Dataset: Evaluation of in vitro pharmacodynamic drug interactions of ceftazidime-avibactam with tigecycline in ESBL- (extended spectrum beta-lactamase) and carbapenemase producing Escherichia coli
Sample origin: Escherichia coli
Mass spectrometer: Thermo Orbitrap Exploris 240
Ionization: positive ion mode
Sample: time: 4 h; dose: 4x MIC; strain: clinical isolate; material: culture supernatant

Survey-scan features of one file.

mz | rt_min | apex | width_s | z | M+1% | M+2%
315.210 | 4.93 | 4.8e5 | 6 | - | - | -
408.212 | 4.94 | 2.2e6 | 17 | - | - | -
132.122 | 4.94 | 9.1e5 | 27 | - | - | -
632.336 | 4.94 | 4.9e5 | 9 | - | - | -
197.128 | 4.96 | 1.5e6 | 12 | - | - | -
310.173 | 4.96 | 1.5e6 | 16 | - | - | -
371.265 | 4.96 | 7.3e5 | 12 | - | - | -
352.163 | 4.96 | 5.7e5 | 20 | - | - | -
257.174 | 4.97 | 4.8e6 | 10 | 1 | 11 | -
288.191 | 4.97 | 4.0e6 | 14 | 1 | 21 | -
326.147 | 4.97 | 3.0e6 | 12 | 1 | 15 | -
72.081 | 4.97 | 2.0e6 | 7 | - | - | -
171.113 | 4.97 | 1.3e6 | 12 | - | - | -
626.397 | 4.97 | 1.1e6 | 8 | 1 | 50 | -
388.198 | 4.97 | 8.5e5 | 5 | - | - | -
64.045 | 4.97 | 6.3e5 | 4 | - | - | -
145.133 | 4.97 | 6.2e5 | 12 | - | - | -
234.149 | 4.99 | 2.6e6 | 23 | 1 | 20 | -
503.270 | 4.99 | 2.6e6 | 15 | - | - | -
334.176 | 4.99 | 2.2e6 | 27 | 1 | 24 | -
256.168 | 4.99 | 2.1e6 | 11 | - | - | -
87.093 | 4.99 | 1.6e6 | 14 | - | - | -
293.160 | 4.99 | 8.2e5 | 12 | - | - | -
143.118 | 4.99 | 8.1e5 | 18 | - | - | -
440.213 | 4.99 | 7.7e5 | 15 | - | - | -
373.255 | 4.99 | 6.5e5 | 12 | - | - | -
515.355 | 4.99 | 5.2e5 | 6 | - | - | -
380.218 | 5.01 | 2.9e6 | 9 | 1 | 21 | -
133.099 | 5.01 | 2.8e6 | 16 | - | - | -
158.117 | 5.01 | 1.7e6 | 44 | - | - | -
291.133 | 5.01 | 1.5e6 | 9 | - | - | -
378.202 | 5.01 | 1.2e6 | 6 | - | - | -
612.305 | 5.01 | 8.7e5 | 28 | - | - | -
408.187 | 5.01 | 6.5e5 | 5 | - | - | -
447.202 | 5.01 | 6.2e5 | 8 | - | - | -
418.173 | 5.01 | 5.9e5 | 9 | - | - | -
388.130 | 5.01 | 5.9e5 | 15 | - | - | -
311.171 | 5.01 | 4.9e5 | 9 | - | - | -
554.317 | 5.01 | 4.8e5 | 17 | - | - | -
70.065 | 5.02 | 3.1e6 | 5 | - | - | -
200.164 | 5.02 | 2.0e6 | 20 | - | - | -
492.212 | 5.02 | 1.9e6 | 7 | 1 | 41 | -
336.191 | 5.02 | 1.7e6 | 9 | 1 | 24 | -
132.107 | 5.02 | 1.5e6 | 12 | - | - | -
393.210 | 5.02 | 1.0e6 | 18 | - | - | -
599.375 | 5.02 | 1.0e6 | 13 | - | - | -
374.147 | 5.02 | 8.9e5 | 10 | - | - | -
330.202 | 5.02 | 8.4e5 | 16 | - | - | -
367.105 | 5.02 | 8.1e5 | 7 | - | - | -
642.348 | 5.02 | 7.6e5 | 10 | - | - | -
132.091 | 5.02 | 5.9e5 | 7 | - | - | -
410.188 | 5.02 | 5.8e5 | 11 | - | - | -
563.355 | 5.02 | 5.7e5 | 9 | - | - | -
557.296 | 5.02 | 5.2e5 | 6 | - | - | -
591.280 | 5.04 | 1.2e6 | 7 | 1 | 38 | -
321.155 | 5.04 | 7.3e5 | 21 | - | - | -
63.541 | 5.04 | 6.5e5 | 7 | - | - | -
427.255 | 5.04 | 5.3e5 | 10 | - | - | -
255.158 | 5.05 | 5.0e6 | 11 | - | - | -
580.333 | 5.05 | 1.7e6 | 31 | 1 | 44 | -
598.323 | 5.05 | 1.0e6 | 9 | 1 | 51 | -
725.338 | 5.05 | 8.4e5 | 7 | - | - | -
230.186 | 5.07 | 3.9e6 | 10 | 1 | 12 | -
633.359 | 5.07 | 2.9e6 | 10 | 1 | 40 | -
409.184 | 5.07 | 2.4e6 | 18 | - | - | -
624.382 | 5.07 | 2.1e6 | 9 | 1 | 29 | -
160.108 | 5.07 | 1.2e6 | 9 | - | - | -
195.113 | 5.08 | 1.9e6 | 14 | - | - | -
254.107 | 5.08 | 5.9e5 | 7 | - | - | -
622.344 | 5.08 | 4.6e5 | 6 | - | - | -
302.207 | 5.11 | 1.2e6 | 15 | - | - | -
582.295 | 5.11 | 8.6e5 | 11 | 1 | 38 | -
281.098 | 5.11 | 7.3e5 | 11 | - | - | -
74.060 | 5.13 | 5.0e6 | 4 | - | - | -
598.391 | 5.13 | 6.1e5 | 14 | - | - | -
664.414 | 5.13 | 5.6e5 | 10 | - | - | -
371.239 | 5.14 | 2.5e6 | 11 | - | - | -
390.169 | 5.14 | 1.7e6 | 11 | 1 | 18 | -
299.232 | 5.14 | 6.5e5 | 40 | - | - | -
84.081 | 5.16 | 6.6e5 | 13 | - | - | -
74.060 | 5.17 | 5.5e6 | 7 | - | - | -
428.250 | 5.17 | 1.3e6 | 12 | 1 | 29 | -
397.255 | 5.17 | 9.4e5 | 9 | - | - | -
118.086 | 5.19 | 3.0e6 | 18 | - | - | -
458.228 | 5.19 | 9.0e5 | 8 | 1 | 33 | -
117.102 | 5.19 | 5.8e5 | 10 | - | - | -
646.391 | 5.20 | 1.8e6 | 6 | 1 | 35 | -
440.250 | 5.20 | 1.6e6 | 13 | - | - | -
181.097 | 5.20 | 8.3e5 | 14 | - | - | -
277.085 | 5.20 | 5.4e5 | 24 | - | - | -
577.370 | 5.20 | 5.0e5 | 7 | - | - | -
265.111 | 5.20 | 4.6e5 | 14 | - | - | -
240.145 | 5.22 | 2.9e6 | 8 | 1 | 13 | -
69.070 | 5.22 | 2.5e6 | 8 | - | - | -
579.298 | 5.22 | 6.8e5 | 6 | - | - | -
243.116 | 5.22 | 4.7e5 | 10 | - | - | -
686.422 | 5.24 | 2.5e6 | 8 | 1 | 36 | -
361.216 | 5.24 | 1.2e6 | 11 | - | - | -
625.337 | 5.24 | 1.0e6 | 8 | - | - | -
277.168 | 5.24 | 9.2e5 | 9 | 1 | 21 | -
548.310 | 5.24 | 8.9e5 | 10 | 1 | 31 | -
607.380 | 5.24 | 4.7e5 | 7 | - | - | -
595.326 | 5.25 | 5.5e6 | 7 | 1 | 31 | 5
593.364 | 5.25 | 3.3e6 | 9 | - | - | -
90.055 | 5.25 | 2.2e6 | 112 | - | - | -
259.144 | 5.25 | 1.7e6 | 9 | - | - | -
635.375 | 5.25 | 1.4e6 | 7 | 1 | 31 | -
649.391 | 5.25 | 9.0e5 | 8 | 1 | 43 | -
639.319 | 5.25 | 7.4e5 | 6 | - | - | -
242.161 | 5.25 | 4.6e5 | 7 | - | - | -
358.119 | 5.27 | 3.3e6 | 8 | 1 | 17 | 11
217.137 | 5.27 | 2.2e6 | 10 | 1 | 11 | -
342.145 | 5.27 | 1.6e6 | 9 | 1 | 18 | -
245.132 | 5.28 | 1.9e6 | 10 | 1 | 14 | -
497.271 | 5.28 | 6.2e5 | 20 | - | - | -
545.311 | 5.28 | 5.9e5 | 6 | - | - | -
481.265 | 5.30 | 3.4e6 | 8 | 1 | 26 | -
525.302 | 5.30 | 2.1e6 | 20 | 1 | 23 | -
449.215 | 5.30 | 1.9e6 | 20 | - | - | -
547.326 | 5.30 | 1.3e6 | 8 | 1 | 32 | -
366.202 | 5.30 | 1.2e6 | 9 | - | - | -
534.295 | 5.30 | 1.1e6 | 8 | 1 | 24 | -
594.368 | 5.30 | 1.1e6 | 8 | 1 | 28 | -
256.096 | 5.30 | 8.5e5 | 11 | - | - | -
708.428 | 5.30 | 6.8e5 | 19 | 1 | 40 | -
664.401 | 5.30 | 6.5e5 | 17 | - | - | -
562.289 | 5.30 | 5.7e5 | 14 | - | - | -
84.081 | 5.31 | 1.3e6 | 10 | - | - | -
637.357 | 5.31 | 1.2e6 | 7 | 1 | 26 | -
433.242 | 5.31 | 8.7e5 | 20 | - | - | -
458.206 | 5.31 | 5.5e5 | 13 | - | - | -
513.281 | 5.31 | 5.3e5 | 15 | - | - | -
213.123 | 5.33 | 2.9e6 | 17 | - | - | -
159.113 | 5.33 | 2.5e6 | 6 | - | - | -
144.102 | 5.33 | 1.8e6 | 13 | 1 | 16 | -
286.212 | 5.33 | 4.7e5 | 10 | - | - | -
227.139 | 5.34 | 1.5e6 | 26 | 1 | 13 | -
424.207 | 5.34 | 1.3e6 | 7 | 1 | 23 | -
295.176 | 5.34 | 1.1e6 | 43 | - | - | -
218.151 | 5.34 | 5.9e5 | 8 | - | - | -
215.145 | 5.34 | 5.4e5 | 11 | - | - | -
396.210 | 5.34 | 5.3e5 | 20 | - | - | -
450.219 | 5.34 | 5.2e5 | 20 | - | - | -
639.407 | 5.34 | 4.8e5 | 6 | - | - | -
70.065 | 5.36 | 3.9e6 | 11 | 1 | 7 | -
293.113 | 5.36 | 1.1e6 | 7 | 1 | 20 | -
412.184 | 5.36 | 7.9e5 | 16 | - | - | -
625.391 | 5.36 | 7.6e5 | 9 | 1 | 44 | -
382.244 | 5.37 | 2.9e6 | 21 | 1 | 24 | -
171.149 | 5.37 | 8.9e5 | 9 | - | - | -
356.217 | 5.37 | 8.1e5 | 11 | 1 | 23 | -
588.359 | 5.37 | 6.1e5 | 14 | - | - | -
534.349 | 5.39 | 5.5e6 | 8 | 1 | 33 | 5
115.086 | 5.39 | 1.6e6 | 12 | - | - | -
610.307 | 5.39 | 7.5e5 | 6 | - | - | -
72.079 | 5.39 | 7.3e5 | 18 | - | - | -
228.162 | 5.39 | 7.2e5 | 8 | - | - | -
638.422 | 5.41 | 3.0e6 | 9 | 1 | 49 | 8
601.391 | 5.41 | 1.2e6 | 7 | - | - | -
132.081 | 5.41 | 1.0e6 | 14 | - | - | -
547.353 | 5.41 | 8.9e5 | 10 | - | - | -
228.419 | 5.41 | 6.2e5 | 8 | - | - | -
211.144 | 5.42 | 5.3e6 | 10 | 1 | 12 | -
577.337 | 5.42 | 8.1e5 | 11 | - | - | -
618.324 | 5.42 | 6.6e5 | 11 | 1 | 37 | -
255.170 | 5.42 | 4.7e5 | 8 | - | - | -
479.297 | 5.44 | 5.8e6 | 16 | 1 | 27 | 7
173.128 | 5.44 | 2.7e6 | 14 | 1 | 15 | -
178.086 | 5.44 | 2.4e6 | 16 | 1 | 14 | -
629.386 | 5.44 | 1.5e6 | 9 | 1 | 32 | -
691.422 | 5.44 | 8.6e5 | 13 | - | - | -
257.160 | 5.44 | 8.3e5 | 8 | - | - | -
587.375 | 5.44 | 7.1e5 | 15 | 1 | 27 | -
60.596 | 5.44 | 4.7e5 | 7 | - | - | -
209.103 | 5.45 | 2.6e6 | 23 | 1 | 14 | -
116.082 | 5.45 | 1.8e6 | 4 | - | - | -
275.207 | 5.45 | 1.6e6 | 11 | 1 | 14 | -
182.092 | 5.45 | 1.5e6 | 9 | - | - | -
229.167 | 5.45 | 1.2e6 | 9 | - | - | -
197.128 | 5.45 | 1.2e6 | 20 | - | - | -
300.191 | 5.45 | 1.1e6 | 15 | - | - | -
350.147 | 5.45 | 9.2e5 | 9 | - | - | -
667.368 | 5.45 | 8.5e5 | 9 | 1 | 29 | -
379.205 | 5.45 | 7.2e5 | 7 | - | - | -
657.378 | 5.47 | 5.6e6 | 6 | 1 | 31 | 8
673.352 | 5.47 | 2.4e6 | 7 | 1 | 33 | 18
546.349 | 5.47 | 2.4e6 | 15 | - | - | -
437.236 | 5.47 | 1.1e6 | 11 | - | - | -
319.199 | 5.47 | 7.5e5 | 10 | - | - | -
114.091 | 5.47 | 6.3e5 | 8 | - | - | -
580.334 | 5.47 | 5.1e5 | 12 | - | - | -
603.370 | 5.47 | 5.1e5 | 11 | 1 | 47 | -
649.412 | 5.47 | 4.8e5 | 6 | - | - | -
453.210 | 5.48 | 2.2e6 | 10 | 1 | 24 | -
457.263 | 5.48 | 1.1e6 | 6 | - | - | -
138.115 | 5.48 | 5.9e5 | 10 | - | - | -
692.425 | 5.48 | 5.9e5 | 13 | - | - | -
421.160 | 5.48 | 5.7e5 | 8 | - | - | -
433.276 | 5.48 | 5.0e5 | 6 | - | - | -
164.070 | 5.50 | 4.5e6 | 13 | 1 | 12 | -
92.110 | 5.50 | 3.9e6 | 7 | - | - | -
116.082 | 5.50 | 2.6e6 | 4 | - | - | -
384.158 | 5.50 | 1.4e6 | 9 | - | - | -
566.321 | 5.50 | 1.4e6 | 8 | 1 | 32 | -
320.208 | 5.50 | 7.3e5 | 5 | - | - | -
233.160 | 5.51 | 4.2e6 | 6 | 1 | 9 | -
156.042 | 5.51 | 1.8e6 | 17 | - | - | -
221.092 | 5.51 | 1.3e6 | 9 | 1 | 14 | -
677.406 | 5.51 | 1.2e6 | 8 | 1 | 46 | -
612.359 | 5.51 | 9.3e5 | 9 | 1 | 36 | -
226.147 | 5.51 | 8.9e5 | 7 | - | - | -
596.375 | 5.51 | 6.9e5 | 7 | 1 | 35 | -
360.212 | 5.53 | 6.0e6 | 9 | - | - | -
69.070 | 5.53 | 5.8e6 | 5 | - | - | -
429.270 | 5.53 | 2.1e6 | 22 | 1 | 22 | -
634.343 | 5.53 | 1.3e6 | 12 | 1 | 46 | -
574.344 | 5.53 | 5.9e5 | 6 | 1 | 24 | -
640.401 | 5.53 | 5.6e5 | 13 | 1 | 36 | -
226.148 | 5.54 | 9.3e5 | 10 | - | - | -
398.168 | 5.54 | 6.7e5 | 11 | - | - | -
330.202 | 5.54 | 6.2e5 | 14 | - | - | -
209.128 | 5.56 | 5.0e6 | 13 | 1 | 15 | -
394.197 | 5.56 | 1.6e6 | 8 | 1 | 21 | -
585.360 | 5.56 | 7.9e5 | 8 | 1 | 31 | -
118.083 | 5.56 | 5.8e5 | 3 | - | - | -
132.081 | 5.56 | 4.9e5 | 5 | - | - | -
120.081 | 5.58 | 5.6e6 | 11 | - | - | -
150.058 | 5.58 | 3.0e6 | 34 | - | - | -
227.152 | 5.59 | 1.2e6 | 11 | - | - | -
575.321 | 5.59 | 1.2e6 | 10 | 1 | 25 | -
343.234 | 5.59 | 1.1e6 | 11 | - | - | -
588.302 | 5.59 | 1.0e6 | 7 | - | - | -
159.076 | 5.59 | 8.8e5 | 7 | - | - | -
322.176 | 5.59 | 7.6e5 | 6 | - | - | -
212.139 | 5.61 | 1.5e6 | 9 | - | - | -
669.359 | 5.61 | 7.8e5 | 7 | 1 | 62 | -
511.250 | 5.61 | 5.8e5 | 8 | - | - | -
444.212 | 5.62 | 5.1e6 | 8 | 1 | 27 | -
274.187 | 5.62 | 5.0e5 | 7 | - | - | -
596.339 | 5.64 | 1.8e6 | 11 | 1 | 29 | -
182.081 | 5.64 | 9.0e5 | 9 | - | - | -
72.081 | 5.65 | 2.7e6 | 18 | - | - | -
257.147 | 5.65 | 7.7e5 | 17 | - | - | -
296.162 | 5.65 | 5.2e5 | 6 | - | - | -
589.322 | 5.65 | 5.1e5 | 5 | 1 | 31 | -
344.192 | 5.67 | 8.5e5 | 8 | 1 | 16 | -
521.260 | 5.67 | 6.5e5 | 6 | 1 | 31 | -
644.331 | 5.67 | 5.8e5 | 6 | 1 | 39 | -
408.212 | 5.67 | 5.7e5 | 14 | 1 | 30 | -
118.103 | 5.67 | 4.6e5 | 8 | - | - | -
452.250 | 5.71 | 2.7e6 | 7 | 1 | 25 | -
87.100 | 5.71 | 1.7e6 | 6 | - | - | -
255.158 | 5.73 | 8.7e5 | 9 | - | - | -
297.155 | 5.73 | 6.6e5 | 7 | - | - | -
227.102 | 5.75 | 4.7e6 | 12 | 1 | 10 | -
378.202 | 5.75 | 2.9e6 | 18 | - | - | -
488.318 | 5.75 | 2.0e6 | 8 | 1 | 20 | -
216.136 | 5.75 | 1.3e6 | 7 | - | - | -
358.160 | 5.75 | 1.1e6 | 10 | 1 | 21 | -
373.160 | 5.75 | 6.1e5 | 9 | - | - | -
119.083 | 5.75 | 5.9e5 | 17 | - | - | -
225.123 | 5.76 | 4.9e5 | 81 | - | - | -
70.065 | 5.78 | 5.1e6 | 26 | - | - | -
70.064 | 5.78 | 1.5e6 | 6 | - | - | -
377.185 | 5.78 | 1.5e6 | 7 | 1 | 12 | -
454.265 | 5.78 | 7.5e5 | 11 | - | - | -
329.149 | 5.79 | 1.3e6 | 11 | - | - | -
314.218 | 5.81 | 4.6e6 | 9 | 1 | 16 | -
592.333 | 5.81 | 7.5e5 | 11 | 1 | 44 | -
159.091 | 5.81 | 4.7e5 | 7 | - | - | -
370.173 | 5.82 | 6.5e5 | 15 | - | - | -
215.144 | 5.84 | 6.0e6 | 8 | - | - | -
215.131 | 5.84 | 5.5e6 | 7 | - | - | -
431.297 | 5.84 | 3.5e6 | 8 | 1 | 19 | -
237.123 | 5.84 | 3.3e6 | 9 | 1 | 14 | -
356.158 | 5.84 | 1.8e6 | 7 | - | - | -
441.234 | 5.84 | 1.7e6 | 15 | - | - | -
215.151 | 5.84 | 1.4e6 | 10 | - | - | -
340.184 | 5.84 | 1.2e6 | 7 | - | - | -
577.297 | 5.84 | 1.2e6 | 9 | - | - | -
215.126 | 5.84 | 1.1e6 | 7 | - | - | -
228.417 | 5.84 | 7.1e5 | 24 | - | - | -
320.163 | 5.84 | 6.4e5 | 7 | - | - | -
216.136 | 5.85 | 5.4e6 | 9 | 1 | 14 | -
169.133 | 5.85 | 1.6e6 | 8 | - | - | -
217.145 | 5.87 | 3.2e6 | 8 | 1 | 21 | -
329.134 | 5.87 | 6.3e5 | 6 | - | - | -
133.032 | 5.89 | 2.4e6 | 6 | - | - | -
588.359 | 5.89 | 1.5e6 | 6 | 1 | 32 | -
182.081 | 5.89 | 1.2e6 | 11 | - | - | -
603.370 | 5.89 | 9.6e5 | 8 | 1 | 37 | -
447.223 | 5.89 | 8.9e5 | 8 | - | - | -
374.228 | 5.90 | 4.1e6 | 7 | 1 | 17 | -
141.066 | 5.90 | 2.1e6 | 8 | - | - | -
215.097 | 5.90 | 1.5e6 | 5 | - | - | -
308.158 | 5.90 | 7.3e5 | 6 | - | - | -
403.255 | 5.90 | 5.8e5 | 11 | - | - | -
442.237 | 5.90 | 5.1e5 | 9 | - | - | -
500.223 | 5.90 | 4.8e5 | 7 | - | - | -
215.147 | 5.92 | 3.5e6 | 8 | 1 | 7 | -
288.191 | 5.92 | 1.3e6 | 7 | - | - | -
324.132 | 5.92 | 7.7e5 | 6 | - | - | -
512.271 | 5.92 | 6.0e5 | 6 | - | - | -
215.126 | 5.92 | 4.8e5 | 6 | - | - | -
104.053 | 5.93 | 3.9e6 | 4 | - | - | -
500.307 | 5.93 | 2.3e6 | 7 | 1 | 30 | 7
502.323 | 5.93 | 1.1e6 | 7 | 1 | 30 | -
352.186 | 5.93 | 6.0e5 | 10 | - | - | -
435.200 | 5.93 | 5.2e5 | 9 | - | - | -
419.226 | 5.93 | 4.7e5 | 6 | - | - | -
131.118 | 5.95 | 5.2e6 | 6 | 1 | 9 | -
495.281 | 5.95 | 1.9e6 | 5 | 1 | 28 | -
571.344 | 5.95 | 1.7e6 | 6 | - | - | -
574.344 | 5.95 | 1.5e6 | 10 | 1 | 33 | -
566.317 | 5.95 | 1.5e6 | 5 | 1 | 35 | -
617.386 | 5.95 | 1.2e6 | 5 | 1 | 25 | -
136.076 | 5.95 | 1.1e6 | 6 | - | - | -
559.344 | 5.95 | 9.8e5 | 5 | 1 | 27 | -
611.375 | 5.95 | 9.3e5 | 9 | 1 | 34 | -
273.155 | 5.95 | 7.7e5 | 18 | - | - | -
74.060 | 5.95 | 6.9e5 | 6 | - | - | -
383.192 | 5.95 | 5.9e5 | 8 | - | - | -
488.307 | 5.96 | 3.7e6 | 6 | 1 | 27 | -
302.149 | 5.96 | 1.6e6 | 5 | 1 | 24 | -
132.065 | 5.96 | 1.1e6 | 70 | - | - | -
630.316 | 5.96 | 7.1e5 | 6 | 1 | 38 | -
427.254 | 5.96 | 6.7e5 | 11 | - | - | -
312.131 | 5.96 | 6.3e5 | 8 | - | - | -
546.349 | 5.98 | 3.1e6 | 16 | 1 | 31 | -
274.176 | 5.98 | 2.6e6 | 6 | 1 | 18 | -
397.244 | 5.98 | 2.2e6 | 15 | 1 | 20 | -
76.076 | 5.98 | 2.1e6 | 9 | - | - | -
61.010 | 5.98 | 9.6e5 | 6 | - | - | -
144.102 | 5.98 | 9.3e5 | 7 | - | - | -
150.053 | 5.98 | 4.8e5 | 9 | - | - | -
357.213 | 5.99 | 4.5e6 | 8 | 1 | 16 | -
344.145 | 5.99 | 9.1e5 | 6 | - | - | -
213.160 | 5.99 | 6.2e5 | 14 | - | - | -
395.169 | 5.99 | 5.3e5 | 12 | - | - | -
569.292 | 5.99 | 4.6e5 | 6 | - | - | -
114.091 | 6.01 | 1.3e6 | 10 | - | - | -
132.104 | 6.01 | 7.6e5 | 7 | - | - | -
156.072 | 6.02 | 3.7e6 | 6 | - | - | -
578.321 | 6.02 | 2.2e6 | 6 | 1 | 25 | -
603.316 | 6.02 | 6.3e5 | 7 | - | - | -
706.379 | 6.02 | 4.7e5 | 6 | - | - | -
173.128 | 6.04 | 5.7e6 | 8 | 1 | 9 | -
699.340 | 6.04 | 4.9e6 | 6 | 1 | 37 | 9
565.309 | 6.04 | 3.7e6 | 12 | - | - | -
471.292 | 6.04 | 1.8e6 | 6 | 1 | 26 | -
358.160 | 6.04 | 1.5e6 | 8 | 1 | 17 | -
248.110 | 6.04 | 1.2e6 | 7 | - | - | -
248.107 | 6.04 | 1.2e6 | 8 | - | - | -
150.054 | 6.04 | 1.2e6 | 10 | - | - | -
355.161 | 6.04 | 7.6e5 | 8 | - | - | -
643.347 | 6.04 | 7.3e5 | 8 | 1 | 30 | -
61.778 | 6.04 | 6.2e5 | 7 | - | - | -
681.383 | 6.04 | 5.9e5 | 9 | 1 | 34 | -
601.264 | 6.04 | 5.4e5 | 5 | - | - | -
471.281 | 6.05 | 4.6e6 | 21 | 1 | 27 | -
721.322 | 6.05 | 2.5e6 | 6 | 1 | 41 | -
543.313 | 6.05 | 1.5e6 | 10 | 1 | 22 | -
737.296 | 6.05 | 9.0e5 | 5 | 1 | 36 | -
376.153 | 6.05 | 8.0e5 | 6 | - | - | -
566.300 | 6.05 | 7.1e5 | 9 | - | - | -
606.315 | 6.05 | 5.6e5 | 7 | - | - | -
709.379 | 6.05 | 5.1e5 | 6 | - | - | -
372.156 | 6.07 | 6.0e6 | 8 | 1 | 17 | -
575.321 | 6.07 | 1.9e6 | 6 | 1 | 36 | -
152.062 | 6.07 | 9.4e5 | 6 | - | - | -
257.186 | 6.07 | 6.1e5 | 75 | - | - | -
727.368 | 6.07 | 4.6e5 | 6 | - | - | -
520.279 | 6.09 | 4.8e6 | 6 | 1 | 29 | -
655.314 | 6.09 | 3.3e6 | 6 | 1 | 31 | -
511.287 | 6.09 | 3.0e6 | 9 | 1 | 26 | 10
532.279 | 6.09 | 2.0e6 | 6 | 1 | 18 | -
677.296 | 6.09 | 1.8e6 | 5 | 1 | 45 | -
611.288 | 6.09 | 1.2e6 | 5 | 1 | 28 | -
129.102 | 6.09 | 1.0e6 | 17 | - | - | -
693.270 | 6.09 | 7.4e5 | 4 | - | - | -
549.242 | 6.09 | 7.0e5 | 5 | - | - | -
401.185 | 6.09 | 6.4e5 | 6 | - | - | -
628.300 | 6.09 | 6.1e5 | 6 | 1 | 30 | -
228.418 | 6.09 | 6.0e5 | 18 | - | - | -
533.268 | 6.09 | 5.7e5 | 6 | - | - | -
150.082 | 6.09 | 4.7e5 | 7 | - | - | -
344.104 | 6.10 | 5.0e6 | 6 | 1 | 11 | -
378.202 | 6.10 | 3.5e6 | 8 | 1 | 22 | -
328.130 | 6.10 | 2.6e6 | 6 | 1 | 15 | -
138.055 | 6.10 | 1.7e6 | 10 | - | - | -
265.154 | 6.10 | 1.3e6 | 9 | - | - | -
657.324 | 6.10 | 1.3e6 | 7 | 1 | 35 | -
157.097 | 6.10 | 1.1e6 | 16 | - | - | -
87.026 | 6.10 | 1.1e6 | 10 | - | - | -
316.197 | 6.10 | 8.9e5 | 8 | - | - | -
633.270 | 6.10 | 8.5e5 | 5 | 1 | 37 | -
665.352 | 6.10 | 5.6e5 | 6 | - | - | -
134.031 | 6.10 | 5.5e5 | 9 | - | - | -
445.265 | 6.10 | 5.3e5 | 7 | - | - | -
508.279 | 6.10 | 5.2e5 | 6 | - | - | -
